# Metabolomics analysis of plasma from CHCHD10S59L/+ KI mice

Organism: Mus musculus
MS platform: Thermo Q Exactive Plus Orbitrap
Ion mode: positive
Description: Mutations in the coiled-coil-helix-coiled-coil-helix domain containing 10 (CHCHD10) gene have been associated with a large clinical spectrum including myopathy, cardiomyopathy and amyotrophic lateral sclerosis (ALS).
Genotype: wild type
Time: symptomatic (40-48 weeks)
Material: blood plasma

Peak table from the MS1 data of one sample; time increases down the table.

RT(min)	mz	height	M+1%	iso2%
7.58	325.249	2.6e5	-	-
7.58	826.529	9.2e5	-	-
7.58	86.097	4.1e5	-	-
7.59	650.478	6.8e5	35	12
7.59	842.526	6.1e5	49	-
7.59	852.544	3.5e5	-	-
7.61	750.604	4.1e5	-	-
7.61	83.061	1.4e6	-	-
7.62	404.298	1.0e6	49	-
7.62	386.779	8.3e5	55	-
7.62	833.576	5.5e5	-	-
7.62	674.478	4.6e5	45	-
7.62	98.985	2.8e5	-	-
7.63	802.526	2.1e6	41	-
7.63	806.556	1.5e6	38	-
7.63	496.318	4.9e5	-	-
7.63	61.041	4.2e5	-	-
7.63	718.468	2.8e5	-	-
7.63	567.239	9.5e5	33	7
7.63	74.061	3.9e5	-	-
7.63	534.274	2.6e5	40	-
7.64	86.097	1.0e6	6	-
7.64	856.575	6.2e5	48	-
7.67	86.061	5.5e5	-	-
7.67	854.559	2.7e5	-	-
7.67	784.515	2.7e5	43	-
7.67	758.573	1.2e6	47	-
7.67	720.484	1.2e6	40	10
7.67	730.504	2.7e5	39	27
7.68	380.257	3.4e5	15	-
7.68	120.102	4.4e5	-	-
7.68	712.457	3.9e5	44	-
7.69	800.511	4.9e5	53	-
7.69	776.546	3.2e5	-	-
7.69	746.500	1.9e6	42	13
7.69	131.082	1.6e6	6	-
7.69	706.468	6.4e5	45	-
7.69	86.097	5.6e5	-	-
7.73	714.473	7.0e5	45	-
7.73	732.484	1.7e6	42	-
7.74	692.452	1.6e6	40	10
7.74	622.446	1.3e6	39	9
7.74	344.092	3.2e5	-	-
7.75	834.589	1.1e6	55	-
7.75	758.572	7.3e5	-	-
7.77	112.076	5.1e5	-	-
7.77	500.290	3.8e5	27	-
7.77	484.316	6.2e5	32	6
7.77	716.488	8.8e5	43	-
7.77	462.334	7.0e5	31	-
7.77	704.452	3.3e5	-	-
7.78	734.498	4.2e5	58	22
7.78	726.472	2.6e5	43	-
7.79	730.468	6.0e5	43	-
7.79	706.503	5.4e5	39	-
7.79	822.552	3.4e5	44	18
7.81	86.061	5.9e5	-	-
7.81	374.209	4.7e5	25	-
7.82	677.453	5.4e5	-	-
7.82	844.539	5.2e5	50	-
7.82	728.489	4.9e5	-	-
7.82	374.281	4.5e5	28	-
7.82	567.239	2.9e5	48	-
7.83	704.488	2.0e6	43	-
7.83	702.473	6.4e5	49	-
7.84	730.504	4.0e5	42	-
7.84	282.120	9.7e5	12	-
7.85	240.102	4.1e5	16	-
7.86	756.424	3.7e5	41	18
7.86	678.437	1.1e6	37	-
7.88	692.488	9.1e5	40	9
7.90	686.442	1.6e6	40	-
7.90	744.483	4.8e5	42	-
7.91	742.408	3.5e5	47	18
7.94	688.457	2.0e6	38	-
7.95	706.466	7.6e5	44	-
7.97	716.429	2.1e6	36	11
7.98	728.427	3.1e5	50	26
7.98	718.406	4.5e5	50	15
7.98	712.455	3.2e5	41	-
7.98	702.435	5.6e5	-	-
7.99	700.456	2.0e6	39	-
7.99	770.536	4.8e5	45	-
8.00	846.553	5.5e5	48	-
8.00	732.483	4.0e5	42	-
8.01	702.472	8.8e5	41	-
8.01	194.139	8.0e5	10	-
8.02	74.097	9.3e5	-	-
8.02	86.061	7.8e5	-	-
8.03	714.413	6.2e5	40	-
8.03	672.426	6.0e5	-	-
8.03	698.440	5.5e5	46	-
8.03	720.483	5.4e5	43	-
8.03	58.066	4.6e5	-	-
8.03	104.136	2.8e5	-	-
8.03	674.442	1.4e6	42	-
8.03	706.503	4.4e5	53	-
8.04	88.076	1.5e6	-	-
8.04	74.097	8.6e5	-	-
8.04	690.436	3.9e5	-	-
